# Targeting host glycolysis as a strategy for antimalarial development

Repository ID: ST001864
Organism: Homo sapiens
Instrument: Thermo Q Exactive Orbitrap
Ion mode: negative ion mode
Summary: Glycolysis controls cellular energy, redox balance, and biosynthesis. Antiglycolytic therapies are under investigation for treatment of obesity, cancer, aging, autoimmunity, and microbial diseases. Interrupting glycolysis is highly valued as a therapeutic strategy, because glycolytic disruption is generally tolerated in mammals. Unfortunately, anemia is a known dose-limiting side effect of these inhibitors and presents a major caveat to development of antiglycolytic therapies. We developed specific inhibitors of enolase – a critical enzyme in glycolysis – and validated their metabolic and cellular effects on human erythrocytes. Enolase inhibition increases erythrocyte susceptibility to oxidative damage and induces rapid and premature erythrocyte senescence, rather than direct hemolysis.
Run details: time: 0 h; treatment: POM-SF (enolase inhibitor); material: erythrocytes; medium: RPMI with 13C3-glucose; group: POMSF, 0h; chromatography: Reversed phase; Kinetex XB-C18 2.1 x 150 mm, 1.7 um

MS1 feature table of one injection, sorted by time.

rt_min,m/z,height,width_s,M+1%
2.08,118.950,8.0e3,12,-
2.09,109.998,9.8e3,21,-
2.09,135.970,9.5e3,51,-
2.09,190.949,7.7e3,5,-
2.09,185.056,7.6e3,10,-
2.11,172.097,9.0e3,16,-
2.11,165.058,8.5e3,14,-
2.13,196.061,9.1e3,4,-
2.13,218.958,7.1e3,6,-
2.15,223.118,8.7e3,7,-
2.16,209.093,8.2e3,13,-
2.17,159.065,9.4e3,8,-
2.17,150.888,7.1e3,10,-
2.19,130.094,9.4e3,34,-
2.19,151.061,8.6e3,6,-
2.20,142.995,9.3e3,11,-
2.20,160.039,8.8e3,5,-
2.20,170.027,8.7e3,7,-
2.20,242.220,8.5e3,11,-
2.21,147.968,9.4e3,7,-
2.24,83.021,9.3e3,10,-
2.24,213.149,6.9e3,11,-
2.25,142.013,8.7e3,5,-
2.26,428.874,7.4e3,9,-
2.28,168.029,8.2e3,23,-
2.28,159.055,7.5e3,8,-
2.28,94.040,7.2e3,9,-
2.29,96.031,9.5e3,16,-
2.29,233.867,9.2e3,23,-
2.29,73.039,8.8e3,11,-
2.29,118.931,8.5e3,6,-
2.29,157.970,7.8e3,9,-
2.29,218.959,7.0e3,7,-
2.32,118.050,7.8e3,6,-
2.33,152.001,1.0e4,17,-
2.33,115.022,9.6e3,37,-
2.33,189.007,7.9e3,5,-
2.33,86.000,7.8e3,10,-
2.34,172.097,9.2e3,7,-
2.37,178.050,9.6e3,12,-
2.37,131.008,8.7e3,14,-
2.37,184.035,8.6e3,7,-
2.37,179.082,8.3e3,16,-
2.37,121.051,8.2e3,13,-
2.37,160.061,8.2e3,5,-
2.37,152.070,7.8e3,13,-
2.38,165.058,9.5e3,27,-
2.38,209.067,7.4e3,12,-
2.38,204.026,7.1e3,8,-
2.39,138.038,1.0e4,5,-
2.39,185.056,8.8e3,12,-
2.39,211.133,8.5e3,23,-
2.39,167.056,8.0e3,16,-
2.39,212.927,7.0e3,5,-
2.41,97.028,1.0e4,20,-
2.41,115.030,8.8e3,8,-
2.41,205.072,8.7e3,6,-
2.41,275.966,7.8e3,10,-
2.41,223.028,7.8e3,9,-
2.41,195.051,7.7e3,10,-
2.46,143.009,7.3e3,5,-
2.47,144.102,1.0e4,30,-
2.47,151.061,8.2e3,9,-
2.47,142.013,7.4e3,12,-
2.49,219.175,7.9e3,3,-
2.49,92.033,6.8e3,5,-
2.49,254.959,6.5e3,5,-
2.50,210.060,9.2e3,16,-
2.50,169.122,9.2e3,39,-
2.50,172.097,8.6e3,18,-
2.51,151.014,9.0e3,16,-
2.51,167.082,8.1e3,9,-
2.52,183.040,9.2e3,13,-
2.52,118.050,8.7e3,13,-
2.52,180.059,7.7e3,6,-
2.52,141.010,7.6e3,3,-
2.54,238.119,8.3e3,12,-
2.54,192.077,7.3e3,7,-
2.58,213.926,8.2e3,11,-
2.59,80.964,8.4e3,15,-
2.60,171.065,9.6e3,23,-
2.60,163.039,9.2e3,10,-
2.60,99.055,7.0e3,8,-
2.62,212.979,1.0e4,25,-
2.62,305.023,9.7e3,8,-
2.62,198.051,9.6e3,14,-
2.62,170.027,8.8e3,15,-
2.62,204.903,8.7e3,12,-
2.62,157.011,8.5e3,37,-
2.62,222.120,8.3e3,7,-
2.62,121.051,7.5e3,9,-
2.62,193.061,7.1e3,6,-
2.63,242.220,9.8e3,19,-
2.63,264.161,9.3e3,35,-
2.63,151.061,9.1e3,4,-
2.63,223.118,8.3e3,9,-
2.63,116.919,7.6e3,7,-
2.63,137.071,6.9e3,5,-
2.64,353.049,9.1e3,12,-
2.64,73.019,8.1e3,13,-
2.65,115.030,9.4e3,9,-
2.65,370.923,8.8e3,10,-
2.65,209.067,7.9e3,6,-
2.67,127.998,9.9e3,13,-
2.68,168.029,8.2e3,15,-
2.68,204.026,7.3e3,7,-
2.69,270.943,9.3e3,20,-
2.69,87.055,7.4e3,12,-
2.71,175.071,8.1e3,3,-
2.72,233.867,1.0e4,17,-
2.73,131.008,7.1e3,4,-
2.74,101.006,8.6e3,12,-
2.74,148.039,7.9e3,6,-
2.74,140.082,7.8e3,5,-
2.74,130.058,7.0e3,6,-
2.74,183.138,6.8e3,5,-
2.76,73.039,9.2e3,15,-
2.76,184.035,8.6e3,4,-
2.76,192.077,8.6e3,8,-
2.76,151.014,8.5e3,14,-
2.76,60.008,7.8e3,19,-
2.77,318.974,8.1e3,7,-
2.78,86.000,8.3e3,7,-
2.80,171.047,8.0e3,5,-
2.84,115.001,6.8e3,6,-
2.85,207.105,9.3e3,20,-
2.85,428.874,9.0e3,9,-
2.85,121.051,8.7e3,9,-
2.85,139.022,6.9e3,8,-
2.85,121.024,6.7e3,6,-
2.86,131.008,8.2e3,7,-
2.86,163.079,8.0e3,12,-
2.87,89.924,9.8e3,15,-
2.87,159.065,9.3e3,18,-
2.87,179.082,8.2e3,12,-
2.89,138.038,7.8e3,9,-
2.90,91.930,8.2e3,8,-
2.91,192.077,8.4e3,5,-
2.93,198.051,9.2e3,6,-
2.93,167.082,7.9e3,17,-
